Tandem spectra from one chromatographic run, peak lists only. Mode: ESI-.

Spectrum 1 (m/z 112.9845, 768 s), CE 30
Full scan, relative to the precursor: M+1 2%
51.4795 706
57.2407 999
63.0645 658
68.9944 973
76.3907 640

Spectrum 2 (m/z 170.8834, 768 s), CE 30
61.9871 94
124.8902 999

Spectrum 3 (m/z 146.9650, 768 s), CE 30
61.9871 999

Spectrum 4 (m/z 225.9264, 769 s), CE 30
61.9871 999
225.9265 693

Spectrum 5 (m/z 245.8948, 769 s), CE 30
61.9870 999
199.9014 425
245.8950 347

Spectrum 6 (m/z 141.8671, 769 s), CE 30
52.9487 31
60.4640 30
61.5094 32
98.2150 33
141.8672 999

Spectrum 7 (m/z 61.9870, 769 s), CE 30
61.9870 999

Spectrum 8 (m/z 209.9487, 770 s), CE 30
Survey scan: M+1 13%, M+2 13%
61.9871 999
209.9489 756

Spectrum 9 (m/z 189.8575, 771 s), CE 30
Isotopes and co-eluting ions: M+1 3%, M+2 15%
61.9871 148
143.8643 999
161.8750 501
189.8576 144

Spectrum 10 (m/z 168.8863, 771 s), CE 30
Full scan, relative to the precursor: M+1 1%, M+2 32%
61.9871 97
122.8931 999

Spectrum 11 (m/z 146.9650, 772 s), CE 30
61.9871 999

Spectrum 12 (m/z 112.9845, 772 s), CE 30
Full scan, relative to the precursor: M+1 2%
51.4170 628
57.1158 648
68.5556 702
68.9944 999
74.4434 645
83.9549 590
87.1421 751
104.4909 624

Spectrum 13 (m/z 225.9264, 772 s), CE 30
61.9871 999
225.9265 701

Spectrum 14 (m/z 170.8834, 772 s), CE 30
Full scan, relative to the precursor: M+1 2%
61.9871 105
124.8902 999

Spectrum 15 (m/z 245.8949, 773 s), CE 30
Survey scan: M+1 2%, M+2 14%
61.9871 999
199.9014 359
245.8949 406

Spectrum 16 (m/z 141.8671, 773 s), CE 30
53.0160 31
79.0487 34
107.6987 31
141.8672 999

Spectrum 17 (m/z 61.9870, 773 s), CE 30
61.9870 999

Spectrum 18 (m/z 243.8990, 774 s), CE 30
61.9871 999
103.9193 36
149.9121 22
151.9149 32
197.9061 465
215.9200 51
243.8996 438

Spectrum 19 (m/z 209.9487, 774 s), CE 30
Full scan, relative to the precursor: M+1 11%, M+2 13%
61.9870 999
209.9488 739

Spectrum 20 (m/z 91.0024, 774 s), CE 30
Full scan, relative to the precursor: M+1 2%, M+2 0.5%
58.1897 941
61.4476 958
63.8862 890
64.1217 999

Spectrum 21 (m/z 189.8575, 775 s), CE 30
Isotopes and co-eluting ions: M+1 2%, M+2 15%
61.9871 139
143.8642 999
161.8750 492
189.8577 141

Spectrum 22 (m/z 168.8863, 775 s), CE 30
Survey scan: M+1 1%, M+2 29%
61.9871 91
122.8931 999

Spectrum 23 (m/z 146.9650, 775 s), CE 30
61.9871 999

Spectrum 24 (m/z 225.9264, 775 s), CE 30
61.9871 999
225.9265 663

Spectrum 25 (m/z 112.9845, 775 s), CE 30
54.3024 801
55.2069 610
57.5311 606
68.9944 999
76.5755 686
93.9018 748

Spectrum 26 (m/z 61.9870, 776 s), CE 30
61.9870 999

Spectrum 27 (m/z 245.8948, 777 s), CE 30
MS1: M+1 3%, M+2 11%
61.9871 999
199.9015 397
245.8949 418

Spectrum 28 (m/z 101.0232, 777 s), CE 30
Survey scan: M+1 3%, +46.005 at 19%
59.0125 451
71.0600 226
73.0283 999
101.0237 458

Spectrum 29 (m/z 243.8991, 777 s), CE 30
61.9871 999
103.9192 35
151.9149 28
197.9061 447
215.9207 40
243.8995 451

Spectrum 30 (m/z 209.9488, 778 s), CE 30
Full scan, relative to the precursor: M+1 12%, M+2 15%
61.9871 999
209.9488 728

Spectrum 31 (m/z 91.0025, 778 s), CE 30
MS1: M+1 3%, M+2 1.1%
50.9708 841
51.8122 834
56.1798 889
56.2923 877
59.3543 839
71.1073 999
73.5415 890

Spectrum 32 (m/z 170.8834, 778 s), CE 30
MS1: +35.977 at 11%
61.9871 98
124.8902 999

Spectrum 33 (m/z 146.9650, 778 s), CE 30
61.9871 999

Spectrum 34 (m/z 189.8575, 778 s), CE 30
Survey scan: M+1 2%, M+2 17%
61.9871 146
143.8643 999
161.8750 473
189.8576 154

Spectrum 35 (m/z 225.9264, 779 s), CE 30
61.9871 999
225.9266 567

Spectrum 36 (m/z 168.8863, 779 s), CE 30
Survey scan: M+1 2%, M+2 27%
61.9870 92
122.8931 999

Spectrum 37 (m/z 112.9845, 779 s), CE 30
52.5277 981
56.2846 999
62.6375 934
95.3864 964

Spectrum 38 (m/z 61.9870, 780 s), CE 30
61.9870 999

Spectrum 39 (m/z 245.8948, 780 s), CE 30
61.9870 999
199.9014 395
245.8947 416

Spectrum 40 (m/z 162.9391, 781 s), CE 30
61.9871 999
116.9200 60

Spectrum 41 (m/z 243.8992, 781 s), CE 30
61.9871 999
103.9190 35
151.9128 29
197.9061 431
215.9198 35
243.8995 420

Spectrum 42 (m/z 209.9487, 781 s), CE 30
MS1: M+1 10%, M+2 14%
61.9871 999
209.9488 799

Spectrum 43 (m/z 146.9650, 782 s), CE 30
61.9870 999

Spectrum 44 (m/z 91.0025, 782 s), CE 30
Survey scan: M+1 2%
58.3977 981
63.2284 994
73.5652 901
78.9106 999

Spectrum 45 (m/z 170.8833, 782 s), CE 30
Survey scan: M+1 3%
61.9870 92
124.8902 999

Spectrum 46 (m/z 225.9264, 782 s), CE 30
61.9870 999
225.9265 608

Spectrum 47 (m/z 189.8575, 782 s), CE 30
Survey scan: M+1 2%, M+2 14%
61.9870 157
143.8643 999
161.8750 503
189.8577 149

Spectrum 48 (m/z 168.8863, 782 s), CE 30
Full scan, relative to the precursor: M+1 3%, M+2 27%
61.9871 87
122.8931 999

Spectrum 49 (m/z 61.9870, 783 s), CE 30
61.9870 999

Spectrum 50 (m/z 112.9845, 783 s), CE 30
53.1723 607
53.3699 695
56.7721 613
68.9945 999
93.3095 582
101.6181 632

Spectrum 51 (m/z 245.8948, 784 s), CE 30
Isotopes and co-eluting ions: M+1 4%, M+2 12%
61.9871 999
199.9014 396
245.8950 464

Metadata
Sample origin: Arabidopsis thaliana
Acquired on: Thermo Q Exactive HF hybrid Orbitrap
Preparation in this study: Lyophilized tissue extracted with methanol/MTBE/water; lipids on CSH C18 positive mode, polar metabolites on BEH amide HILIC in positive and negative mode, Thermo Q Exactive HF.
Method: HILIC amide, negative mode
Material: plant tissue
Project: Arabidopsis Nit1 knockout metabolomics
Repository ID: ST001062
